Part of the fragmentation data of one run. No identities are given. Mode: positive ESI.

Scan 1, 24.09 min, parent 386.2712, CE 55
[
52.5809: 775
54.3285: 713
60.6088: 926
61.9935: 1000
71.8494: 882
86.7377: 986
108.0319: 884
271.6041: 906
]

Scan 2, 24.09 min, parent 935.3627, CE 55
[
68.0012: 851
73.9723: 968
106.1069: 874
158.9593: 999
281.9701: 948
717.6989: 1000
]

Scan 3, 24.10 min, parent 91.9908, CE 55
[
53.5953: 862
59.3635: 862
64.2259: 1000
76.1648: 976
]

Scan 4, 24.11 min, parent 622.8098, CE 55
[
57.0398: 909
64.0493: 897
157.2025: 877
172.9026: 864
196.0062: 887
210.0010: 917
314.8949: 1000
314.9438: 958
519.4245: 983
]

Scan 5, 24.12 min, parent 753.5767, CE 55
[
140.8589: 792
160.9310: 824
242.9744: 811
623.8524: 1000
]

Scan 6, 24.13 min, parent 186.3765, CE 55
[
60.9649: 808
73.1610: 862
74.8437: 834
119.1109: 877
160.0935: 1000
]

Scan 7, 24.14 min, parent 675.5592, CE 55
[
89.9365: 783
187.0060: 1000
347.1225: 938
356.9051: 810
]

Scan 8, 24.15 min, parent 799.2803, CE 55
[
212.1857: 800
212.7946: 1000
435.1451: 932
441.0620: 938
]

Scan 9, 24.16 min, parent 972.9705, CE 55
[
98.8705: 969
147.9624: 832
285.7418: 930
410.3155: 1000
]

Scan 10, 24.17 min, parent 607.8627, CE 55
[
51.2406: 938
52.6110: 834
80.2960: 994
87.7383: 902
93.7732: 892
158.2249: 1000
160.5377: 943
]

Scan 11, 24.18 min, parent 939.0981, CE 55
[
65.0505: 623
82.9455: 762
115.9909: 694
145.0773: 1000
157.1275: 783
252.7480: 814
510.2277: 785
525.1186: 825
575.5388: 793
]

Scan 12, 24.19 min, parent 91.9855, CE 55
[
61.0833: 837
62.8864: 969
65.1055: 867
72.1407: 1000
]

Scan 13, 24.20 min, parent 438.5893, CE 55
[
55.8952: 883
106.9909: 968
136.6659: 878
148.8320: 1000
]

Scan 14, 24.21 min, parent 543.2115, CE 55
[
52.9854: 663
70.8884: 728
96.0219: 799
339.4085: 1000
]

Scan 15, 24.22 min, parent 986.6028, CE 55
[
90.0006: 1000
136.0959: 793
140.0660: 803
153.0933: 689
346.8216: 813
465.2990: 667
465.7050: 894
664.4850: 844
]

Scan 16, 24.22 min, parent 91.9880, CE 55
[
54.2244: 881
55.8731: 814
79.1087: 1000
]

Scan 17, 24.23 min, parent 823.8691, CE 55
[
67.1369: 801
67.6250: 777
81.7636: 781
212.9803: 966
452.4871: 1000
505.0628: 876
]

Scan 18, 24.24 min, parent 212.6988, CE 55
[
56.8624: 758
58.6833: 734
59.4344: 686
65.8611: 816
76.2740: 790
94.9397: 855
108.1510: 929
116.2470: 877
143.1599: 1000
]

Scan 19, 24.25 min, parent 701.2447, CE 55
[
89.9768: 834
120.9615: 770
130.0052: 957
158.9010: 829
175.0760: 849
229.2014: 924
234.2612: 964
248.0986: 853
397.9294: 1000
523.3628: 843
601.0704: 883
]

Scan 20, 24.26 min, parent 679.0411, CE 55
[
59.0645: 744
61.9736: 855
67.9488: 874
91.0173: 979
120.9002: 974
272.2877: 982
275.7566: 971
402.9788: 902
466.1687: 1000
]

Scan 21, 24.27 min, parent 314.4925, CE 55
[
53.9597: 713
66.6871: 790
79.4991: 828
221.8600: 1000
295.5560: 970
]

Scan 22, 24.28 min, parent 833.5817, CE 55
[
340.3169: 741
455.4709: 802
618.1025: 1000
643.6900: 931
686.7375: 916
701.5488: 751
785.0067: 881
]

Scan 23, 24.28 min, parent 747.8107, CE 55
[
72.9655: 904
104.1047: 836
163.0919: 828
259.9335: 937
325.9759: 979
526.7532: 965
546.6912: 1000
]

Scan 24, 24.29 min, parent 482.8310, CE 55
[
53.8929: 803
60.0501: 786
62.4967: 789
76.0860: 801
171.7819: 1000
194.5135: 908
210.3453: 881
236.5380: 948
]

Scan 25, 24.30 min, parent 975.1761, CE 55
[
91.9830: 798
136.1247: 749
332.0673: 875
478.7534: 940
754.3007: 955
756.6741: 1000
]

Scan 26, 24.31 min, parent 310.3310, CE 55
[
51.5946: 709
65.0455: 751
79.4264: 746
87.9414: 839
96.5319: 849
102.7510: 1000
104.6824: 950
121.9824: 916
158.7350: 924
]

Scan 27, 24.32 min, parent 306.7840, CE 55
[
67.0330: 942
81.8675: 712
183.9313: 894
248.0652: 820
282.9524: 837
287.3154: 1000
]

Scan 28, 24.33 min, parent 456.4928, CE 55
[
93.8870: 809
108.9061: 771
211.9639: 789
276.9639: 771
384.6672: 1000
]

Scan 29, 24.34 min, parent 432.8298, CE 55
[
50.6834: 748
54.2299: 779
65.8595: 822
118.6349: 899
176.9648: 864
289.5349: 1000
364.1477: 952
]

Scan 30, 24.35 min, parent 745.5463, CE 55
[
66.0464: 651
73.6059: 819
75.5426: 713
106.2179: 714
136.7689: 810
218.6402: 838
374.2796: 1000
]

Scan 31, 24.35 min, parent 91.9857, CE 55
[
60.0651: 971
79.0138: 939
84.1125: 832
89.0382: 1000
]

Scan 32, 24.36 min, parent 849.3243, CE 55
[
85.9853: 818
107.9424: 769
275.9063: 1000
302.8573: 975
756.4814: 967
]

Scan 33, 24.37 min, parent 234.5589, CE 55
[
62.8048: 821
69.7554: 790
84.1708: 808
84.4996: 851
89.9406: 746
91.8538: 859
95.7606: 871
113.4422: 1000
216.3980: 980
]

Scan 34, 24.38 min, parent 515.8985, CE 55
[
54.6244: 763
80.5375: 847
91.8667: 958
130.7796: 881
235.3107: 1000
295.0519: 928
]

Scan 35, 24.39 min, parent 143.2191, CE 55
[
65.0450: 802
66.8718: 922
67.7877: 793
98.6326: 962
132.8884: 1000
]

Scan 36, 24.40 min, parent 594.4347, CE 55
[
50.3247: 649
55.5155: 643
78.3992: 670
90.0474: 719
122.7157: 839
148.3162: 810
225.3219: 759
341.2546: 1000
]

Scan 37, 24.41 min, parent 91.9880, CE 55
[
57.5328: 931
59.4174: 819
72.5118: 796
83.5798: 1000
]

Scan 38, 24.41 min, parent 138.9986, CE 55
[
50.0063: 777
50.9584: 862
61.0883: 900
110.5957: 1000
]

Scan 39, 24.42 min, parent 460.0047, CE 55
[
50.0055: 768
283.0528: 937
328.9891: 1000
456.7281: 971
]

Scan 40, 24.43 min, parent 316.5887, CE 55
[
53.9021: 710
117.8208: 1000
136.3706: 908
186.1182: 852
186.1381: 920
]

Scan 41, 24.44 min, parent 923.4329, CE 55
[
64.0219: 834
116.9888: 852
145.8623: 776
271.7001: 991
533.7715: 859
597.4784: 928
652.4966: 1000
]

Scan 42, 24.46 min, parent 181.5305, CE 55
[
68.0069: 857
80.9672: 874
92.0152: 1000
120.0287: 877
]

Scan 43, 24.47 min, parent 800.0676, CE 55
[
80.0613: 809
420.5108: 824
420.7227: 811
493.8595: 1000
]

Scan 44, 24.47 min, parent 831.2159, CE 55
[
58.3190: 716
73.6581: 845
94.2729: 875
96.8376: 809
97.6226: 869
100.9628: 826
167.7300: 831
274.0614: 939
345.6285: 1000
805.3848: 924
]

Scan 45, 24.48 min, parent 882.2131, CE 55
[
88.1195: 703
104.1370: 679
240.1384: 873
379.2945: 819
476.1364: 818
516.3522: 1000
571.7122: 968
]

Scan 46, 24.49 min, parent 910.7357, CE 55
[
89.9689: 799
515.5115: 1000
553.4073: 941
564.6429: 987
]

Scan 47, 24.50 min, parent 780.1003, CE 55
[
73.8780: 840
117.0504: 781
130.8625: 947
541.9360: 1000
]

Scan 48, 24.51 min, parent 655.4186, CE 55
[
84.0482: 887
87.9530: 957
92.0474: 999
168.2145: 1000
613.1475: 989
]

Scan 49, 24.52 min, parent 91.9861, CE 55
[
51.8722: 739
55.2369: 756
75.3901: 732
89.9934: 1000
]

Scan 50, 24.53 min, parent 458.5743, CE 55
[
50.9309: 802
57.0110: 895
267.8196: 863
280.0973: 1000
]

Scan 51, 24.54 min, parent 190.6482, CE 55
[
54.6704: 804
55.1908: 796
78.7567: 818
88.8554: 1000
94.3904: 915
128.5434: 833
165.4280: 945
]

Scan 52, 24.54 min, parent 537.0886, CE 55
[
59.4416: 782
59.7871: 668
83.7493: 687
107.5932: 745
109.0510: 868
241.2811: 1000
311.9960: 753
]

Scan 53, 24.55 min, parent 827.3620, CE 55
[
59.0924: 884
60.2324: 728
77.1265: 847
99.8651: 811
115.5534: 811
125.5945: 939
180.2630: 854
191.5196: 931
421.5423: 897
558.7827: 1000
653.7305: 936
]

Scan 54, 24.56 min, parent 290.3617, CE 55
[
143.1210: 895
144.1259: 868
156.9397: 833
200.8741: 959
260.7166: 1000
]

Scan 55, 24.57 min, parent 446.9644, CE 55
[
52.6826: 891
56.1721: 767
63.4015: 774
77.2023: 814
89.7650: 765
93.8380: 774
98.3138: 877
131.8958: 964
230.8888: 1000
432.4888: 958
]

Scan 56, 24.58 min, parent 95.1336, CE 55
[
53.3435: 706
54.1247: 814
57.3921: 858
80.0913: 914
80.4366: 1000
91.9869: 939
]

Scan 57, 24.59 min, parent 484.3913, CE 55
[
101.0189: 914
221.9245: 926
308.1984: 981
318.2882: 1000
407.2792: 997
]

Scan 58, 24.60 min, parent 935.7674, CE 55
[
116.8612: 1000
179.3050: 984
621.1441: 991
]

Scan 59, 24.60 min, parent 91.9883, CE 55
[
50.1309: 729
58.3571: 806
58.4648: 801
59.6521: 975
63.8340: 1000
64.0668: 854
65.2376: 964
]

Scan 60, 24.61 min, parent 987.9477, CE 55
[
78.0240: 798
133.9693: 851
151.0833: 835
249.2025: 1000
255.7120: 976
281.7650: 905
334.1483: 885
447.8959: 908
]

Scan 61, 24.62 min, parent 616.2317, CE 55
[
55.7922: 813
90.3833: 900
90.6724: 828
108.6706: 983
160.7129: 875
170.8058: 979
212.9266: 815
232.7698: 1000
]

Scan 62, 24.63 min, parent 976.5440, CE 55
[
212.9418: 914
282.0892: 1000
287.3329: 896
305.7508: 925
]

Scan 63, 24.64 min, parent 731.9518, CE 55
[
82.9305: 911
254.9500: 807
376.8456: 898
440.9279: 1000
]

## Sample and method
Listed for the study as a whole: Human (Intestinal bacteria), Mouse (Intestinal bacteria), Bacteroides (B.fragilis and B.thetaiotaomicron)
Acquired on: Thermo Q-Exactive HF
Time: 24 h
Material: culture medium supernatant
Treatment: 13C-labelled inulin tracer
Method: Fmoc-derivatization-LC-HRMS
Dataset: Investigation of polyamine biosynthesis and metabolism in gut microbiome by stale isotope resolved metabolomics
